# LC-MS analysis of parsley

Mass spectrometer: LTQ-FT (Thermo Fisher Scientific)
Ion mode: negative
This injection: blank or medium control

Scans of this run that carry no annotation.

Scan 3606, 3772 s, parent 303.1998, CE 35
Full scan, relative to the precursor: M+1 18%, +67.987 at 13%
Product m/z  Intensity %
229.0104  1
257.0112  2
259.0904  4
285.1628  100
287.2219  3

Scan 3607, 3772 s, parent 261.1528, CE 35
Product m/z  Intensity %
214.8476  4
217.1667  6
243.1506  100

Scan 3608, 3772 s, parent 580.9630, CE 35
Product m/z  Intensity %
281.2529  46
315.1025  29
337.2562  27
381.0809  42
476.4055  24
480.3154  22
496.8168  59
513.0589  32
535.1440  100
550.3738  26
553.5768  25
561.2009  83
562.1447  67
563.5518  26

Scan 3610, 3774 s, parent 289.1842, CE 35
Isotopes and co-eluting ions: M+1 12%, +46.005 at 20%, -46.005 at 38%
Product m/z  Intensity %
244.9437  1
269.1239  2
271.1663  100
273.2259  2

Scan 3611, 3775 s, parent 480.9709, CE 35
Product m/z  Intensity %
169.2071  46
218.9507  47
245.0655  54
280.9839  100
331.0863  44
393.3096  45
405.4015  38
407.0790  78
413.2123  39
434.2994  65
435.3238  73
437.3582  44
462.3397  84
463.3433  54

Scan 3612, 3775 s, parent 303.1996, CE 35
Product m/z  Intensity %
241.1936  3
259.0761  4
285.2745  100
287.1191  2

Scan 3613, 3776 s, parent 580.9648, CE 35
Product m/z  Intensity %
280.9587  67
315.9998  35
331.1571  63
381.0542  37
401.3933  61
505.4969  53
519.5478  62
534.5712  100
535.3159  35
537.4302  40
561.0777  78
562.2706  35
563.2339  48
571.7794  40

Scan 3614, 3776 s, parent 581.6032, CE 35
Product m/z  Intensity %
292.0116  27
298.9387  61
319.2721  42
381.2798  85
382.1026  34
451.2629  41
468.7699  32
501.5623  41
521.2311  24
538.4127  100
545.3616  77
553.6655  42
562.8518  62
564.3371  44

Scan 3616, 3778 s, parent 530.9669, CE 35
Product m/z  Intensity %
219.1514  21
281.0735  100
331.1301  37
380.8491  43
419.0274  26
434.4034  52
447.0198  24
463.3165  34
471.7285  35
472.9798  20
483.9961  42
485.5573  45
495.8287  31
512.6064  66

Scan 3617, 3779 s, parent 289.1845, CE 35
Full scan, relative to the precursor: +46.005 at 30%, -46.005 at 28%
Product m/z  Intensity %
203.1635  1
271.2093  100
273.2283  2

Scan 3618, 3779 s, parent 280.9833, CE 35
Product m/z  Intensity %
149.1384  2
182.9018  4
192.8776  2
201.1857  3
234.9776  6
237.0298  60
238.0449  6
239.1867  6
249.0340  2
253.1704  3
255.0760  3
261.1756  5
263.2798  64
265.1459  100

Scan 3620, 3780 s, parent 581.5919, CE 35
Product m/z  Intensity %
221.9786  35
231.0057  58
281.0846  60
380.8873  100
434.1102  49
477.1597  51
486.0657  39
491.5795  31
505.4210  29
518.2680  59
535.5107  62
546.1960  28
561.2612  63
563.8240  47

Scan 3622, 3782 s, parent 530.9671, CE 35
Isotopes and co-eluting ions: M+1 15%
Product m/z  Intensity %
280.8502  78
331.0696  100
331.9345  35
381.0757  89
430.2747  24
443.1884  25
456.2773  27
461.3471  23
463.0956  48
485.4930  24
486.4703  69
487.2514  24
512.2361  41
513.0522  99

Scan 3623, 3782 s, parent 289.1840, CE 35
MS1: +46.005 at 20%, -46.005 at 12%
Product m/z  Intensity %
245.1952  4
271.2699  100
273.1234  3

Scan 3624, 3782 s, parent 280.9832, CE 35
Product m/z  Intensity %
149.0985  8
191.0424  5
192.9872  7
201.2064  5
211.2236  5
219.0629  13
235.0114  30
237.0479  88
237.9402  4
240.8157  5
261.1174  5
263.0679  83
264.2275  8
265.0814  100

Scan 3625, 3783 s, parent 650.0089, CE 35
Product m/z  Intensity %
313.1609  11
319.3640  13
342.9121  12
397.1929  8
603.6911  25
604.4902  100
606.3817  48
610.2099  19
612.3818  7
622.2420  7
627.7760  13
630.2488  14
631.4559  38
632.6614  9

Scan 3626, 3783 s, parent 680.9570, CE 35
Product m/z  Intensity %
249.1089  22
268.8154  34
281.1049  23
511.1588  41
532.8052  27
541.3510  25
572.9162  44
600.1761  57
613.1257  53
617.0019  83
618.4691  24
636.8435  28
657.1432  70
662.6014  100

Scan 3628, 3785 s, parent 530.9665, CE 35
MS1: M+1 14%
Product m/z  Intensity %
219.0658  25
243.2726  17
269.0417  17
301.0320  14
331.0714  100
339.2697  17
434.3395  24
468.1425  21
485.2266  30
487.3148  23
488.5359  25
508.3408  17
510.9585  41
512.4535  59

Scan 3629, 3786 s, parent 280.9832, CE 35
Product m/z  Intensity %
109.0085  1
152.8551  1
168.9174  2
181.0533  4
193.1146  2
211.1811  1
219.1164  1
223.2649  2
237.1555  35
249.1372  1
250.9330  1
263.1179  55
263.7841  1
265.1689  100

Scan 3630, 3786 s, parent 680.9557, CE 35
Product m/z  Intensity %
219.0154  42
329.1568  33
380.9759  31
493.3339  27
515.4014  41
531.2236  17
550.0622  22
584.7715  18
601.3566  45
605.2684  36
634.4417  19
635.6038  100
637.2599  16
650.8240  39

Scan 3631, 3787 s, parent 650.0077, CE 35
Product m/z  Intensity %
421.4489  9
461.4161  10
465.1234  18
506.8849  10
518.1142  10
559.7892  26
565.1723  10
574.4059  10
578.1946  23
586.3306  12
588.3543  14
603.6426  44
604.4138  100
619.1873  13

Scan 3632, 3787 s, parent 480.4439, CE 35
Product m/z  Intensity %
168.8997  35
181.1267  21
235.1372  17
281.0641  100
331.1003  59
381.1569  16
389.9464  49
394.4044  22
419.1131  12
434.2617  50
436.4088  42
444.2680  56
451.8829  43
462.1898  43

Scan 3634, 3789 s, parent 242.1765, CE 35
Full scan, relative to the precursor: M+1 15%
Product m/z  Intensity %
181.1977  65
198.1138  3
224.0633  7
225.2269  100

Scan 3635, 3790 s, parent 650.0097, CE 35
Product m/z  Intensity %
331.0937  12
348.2380  15
369.4381  13
375.1457  13
375.9127  32
403.3457  20
460.2089  52
481.7131  28
489.3256  21
549.4089  30
559.6860  10
603.9510  100
604.7382  79
632.5671  15

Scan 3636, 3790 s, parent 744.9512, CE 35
Product m/z  Intensity %
255.1314  5
279.1863  9
280.2819  16
507.3529  53
508.2983  91
509.4639  8
510.8840  5
575.8290  6
681.0873  100
698.5961  14
701.3912  11
706.0743  5
721.6818  7
724.8310  10

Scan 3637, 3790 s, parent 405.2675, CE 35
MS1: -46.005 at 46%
Product m/z  Intensity %
213.2260  7
217.0405  7
241.2995  5
309.2234  9
341.2005  13
345.3192  11
359.2184  100
361.7417  12
369.1004  11
374.7963  7
385.2596  6
387.3104  46
390.2379  7
396.8594  7

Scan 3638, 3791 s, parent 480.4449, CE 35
Product m/z  Intensity %
225.1409  25
281.0132  100
385.1805  18
394.3162  16
412.0428  40
434.1047  28
436.7230  34
441.1862  18
443.9795  38
445.0840  34
461.1311  42
461.7412  20
462.9482  32
471.8541  32

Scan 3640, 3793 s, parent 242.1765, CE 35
Product m/z  Intensity %
181.1165  83
197.9793  6
225.1523  100

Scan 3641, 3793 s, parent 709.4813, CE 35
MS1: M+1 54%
Product m/z  Intensity %
279.3320  100
280.2764  60
481.7458  5
522.3020  6
599.8271  7
626.1367  5
642.5035  24
645.9793  6
663.9026  16
665.8380  25
686.8958  17
690.0051  11
692.4032  23
693.4748  9

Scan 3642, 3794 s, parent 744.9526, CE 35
Product m/z  Intensity %
253.2528  5
280.2954  9
490.2513  3
507.5162  42
508.3697  84
509.3991  6
524.8973  8
670.6551  3
676.8939  3
681.1128  100
687.1359  5
697.4178  6
699.5268  4
701.0283  6

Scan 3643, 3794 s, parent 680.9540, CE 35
Product m/z  Intensity %
281.0038  22
331.1147  34
381.1506  24
413.9113  38
416.8698  26
431.0337  68
493.3269  55
511.8860  20
530.9166  16
612.3758  16
634.4364  100
662.6182  19
666.8658  59
671.7017  65

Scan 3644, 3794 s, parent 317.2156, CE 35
Product m/z  Intensity %
229.2269  1
255.2747  1
257.2227  2
259.0093  1
270.9537  6
273.0851  4
280.9014  2
283.1987  3
288.9519  1
297.1504  1
299.2426  100
301.2116  1

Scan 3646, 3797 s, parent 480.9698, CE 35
Product m/z  Intensity %
168.8864  28
213.0507  25
217.0789  25
227.0565  23
241.0639  27
243.9001  30
245.0074  26
281.0786  98
330.9292  68
419.6783  26
434.2686  32
435.2640  100
436.0634  23
463.2215  74

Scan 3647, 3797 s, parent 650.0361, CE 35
Product m/z  Intensity %
279.0710  8
560.7986  9
562.1175  8
565.5418  8
581.6988  18
586.0065  16
594.2156  12
595.0080  14
596.8417  13
604.2220  100
606.2692  9
609.6976  17
631.3972  51
632.6183  17

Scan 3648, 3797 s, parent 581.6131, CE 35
Product m/z  Intensity %
317.3307  24
380.9233  100
450.4067  29
509.2310  43
516.9229  33
520.1819  54
524.4542  40
535.3041  97
536.8300  19
537.6423  48
541.1467  30
552.8742  19
554.4449  20
563.3892  68

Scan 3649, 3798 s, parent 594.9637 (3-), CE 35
Product m/z  Intensity %
187.9460  4
328.0036  8
460.1432  4
504.9556  5
531.0474  100
548.5371  20
549.4070  18
550.9749  8
563.3384  8
565.2040  7
575.1032  28
577.3863  9
581.4897  7
585.6927  9

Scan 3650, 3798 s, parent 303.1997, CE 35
Product m/z  Intensity %
241.1589  2
259.1506  4
285.2669  100
287.3079  3

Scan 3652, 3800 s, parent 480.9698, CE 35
Product m/z  Intensity %
169.0021  24
245.0337  30
281.0768  46
331.1160  72
381.3788  17
391.0853  14
396.4007  21
413.1028  49
419.4642  35
434.1231  100
435.3728  14
453.1222  13
462.2074  33
463.3268  36

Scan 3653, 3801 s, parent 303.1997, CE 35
Product m/z  Intensity %
97.0939  1
170.8503  2
241.3047  2
243.2280  1
257.0010  3
259.1359  3
285.3030  100
287.3511  3

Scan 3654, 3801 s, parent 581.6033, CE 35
Product m/z  Intensity %
168.9996  44
220.1674  26
267.2439  28
281.0325  26
325.3882  33
379.0795  100
464.2672  33
513.8242  36
523.1942  88
535.0778  83
539.4445  40
545.2293  38
563.1013  31
571.9779  50

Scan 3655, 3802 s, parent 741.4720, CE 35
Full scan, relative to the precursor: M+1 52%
Product m/z  Intensity %
277.3277  14
505.2743  100
507.4908  6
528.7382  4
554.4739  6
614.5834  5
656.9671  17
676.9686  6
695.3668  10
697.2852  5
698.1661  7
718.4053  11
722.1273  7
723.3318  27

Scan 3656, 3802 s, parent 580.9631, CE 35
Product m/z  Intensity %
343.2200  25
347.9384  12
381.2022  67
382.1971  14
416.9061  16
476.9959  12
484.3900  13
512.7914  48
522.8946  15
534.0258  100
535.3167  36
537.2487  26
542.0342  34
562.4909  42

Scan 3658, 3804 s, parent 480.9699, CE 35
Product m/z  Intensity %
227.9054  25
245.1423  26
280.1529  33
281.0268  91
331.0963  100
379.9075  25
393.4621  28
415.1981  24
419.1570  89
434.1614  32
440.9347  37
458.3204  49
462.8902  53
463.5182  26

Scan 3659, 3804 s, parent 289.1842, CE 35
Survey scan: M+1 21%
Product m/z  Intensity %
245.3040  2
271.1594  100
273.1980  3

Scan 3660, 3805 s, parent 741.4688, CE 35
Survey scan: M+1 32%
Product m/z  Intensity %
413.4537  6
505.2940  100
528.0714  7
637.0007  10
657.3607  6
681.3597  4
695.1059  12
697.2084  7
698.0646  10
709.9339  12
720.5944  6
722.8165  21
723.7021  6
732.5528  5

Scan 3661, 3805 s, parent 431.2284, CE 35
Product m/z  Intensity %
125.0774  13
168.8836  28
187.2053  54
231.1381  8
261.0427  100
281.0668  29
282.0645  6
283.1407  7
361.4142  6
371.1114  15
385.1698  37
387.1713  21
388.1267  9
413.3040  13

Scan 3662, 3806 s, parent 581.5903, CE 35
Product m/z  Intensity %
281.0770  51
351.0423  24
381.1174  33
501.2841  37
519.4166  36
523.2950  61
525.9696  38
535.2628  100
538.4024  31
543.2576  72
545.2140  32
559.3437  34
560.8115  51
564.0196  31

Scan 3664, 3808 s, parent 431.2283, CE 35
Product m/z  Intensity %
150.9687  4
168.9892  22
187.1577  100
231.2089  9
261.0883  89
280.9678  11
289.1465  3
296.1815  3
363.2371  4
375.0480  6
385.1119  6
394.8420  7
411.1570  7
413.2130  12

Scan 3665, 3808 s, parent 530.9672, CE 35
Product m/z  Intensity %
266.9455  52
281.1213  47
331.0541  44
375.1703  67
427.3110  58
440.3866  42
462.8316  41
468.3580  38
472.4060  50
473.2255  40
484.5610  100
494.2473  49
512.7513  57
513.4944  42

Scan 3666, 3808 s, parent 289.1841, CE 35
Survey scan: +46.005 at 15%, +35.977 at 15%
Product m/z  Intensity %
174.9769  1
220.9866  1
245.1513  1
269.0443  1
271.1391  100
273.1613  8

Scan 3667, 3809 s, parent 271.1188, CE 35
Product m/z  Intensity %
92.8965  7
125.1493  11
169.1467  6
197.1697  6
199.1173  8
209.2345  10
213.1942  19
225.1404  14
226.2268  8
227.2207  90
235.2054  18
243.1660  8
253.1668  100
255.1590  33

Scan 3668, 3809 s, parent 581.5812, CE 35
Product m/z  Intensity %
281.1627  26
355.3334  38
381.2032  32
487.3152  33
501.3599  29
522.2816  36
535.1378  58
535.8757  57
537.1975  54
538.5673  29
545.0428  27
547.6597  28
561.1682  30
563.9252  100

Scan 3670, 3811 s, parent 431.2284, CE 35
Product m/z  Intensity %
125.1113  11
169.0154  9
187.1296  99
204.8373  8
261.1672  100
280.9839  14
297.1521  5
356.7034  4
371.3822  5
373.3515  4
385.2631  12
391.0451  4
411.0672  7
413.3041  11

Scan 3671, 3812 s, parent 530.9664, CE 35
Product m/z  Intensity %
182.0087  21
281.0996  100
331.2001  40
381.1323  30
434.2120  38
459.3002  38
466.7193  26
484.3641  44
487.8125  26
493.1972  33
494.1769  36
510.9407  26
512.5521  42
513.3954  64

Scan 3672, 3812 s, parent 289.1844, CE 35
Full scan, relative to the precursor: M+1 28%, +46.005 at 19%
Product m/z  Intensity %
271.1280  100
273.2885  3

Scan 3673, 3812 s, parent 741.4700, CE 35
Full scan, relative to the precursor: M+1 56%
Product m/z  Intensity %
345.0540  3
413.0511  3
458.4340  4
487.2999  3
505.2982  100
616.7567  8
631.0440  3
670.5925  6
678.6346  3
683.5721  4
690.5988  11
695.3214  4
698.6368  3
709.7889  4

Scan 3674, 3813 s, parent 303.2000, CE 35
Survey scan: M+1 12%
Product m/z  Intensity %
283.0931  1
285.2233  100
287.2502  1

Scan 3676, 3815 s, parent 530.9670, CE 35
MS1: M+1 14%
Product m/z  Intensity %
168.8789  45
281.1645  89
331.1561  100
349.1400  22
373.2968  36
381.0837  37
434.0372  62
449.1376  28
471.2231  49
484.7926  33
493.1440  27
494.6013  60
512.1003  63
513.1664  65

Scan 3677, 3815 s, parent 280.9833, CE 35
Product m/z  Intensity %
96.9424  2
107.9835  1
172.0049  2
183.7837  1
191.2242  3
234.9659  3
235.9641  1
237.0499  63
238.9488  2
252.2184  4
263.0615  35
265.0897  100

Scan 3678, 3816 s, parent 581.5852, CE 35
Product m/z  Intensity %
280.9526  54
301.3427  24
381.0383  49
501.4180  34
514.0410  29
520.7137  24
535.1287  90
536.0562  56
537.0690  100
537.7219  59
545.2841  38
560.8019  52
563.4944  55
564.7447  23
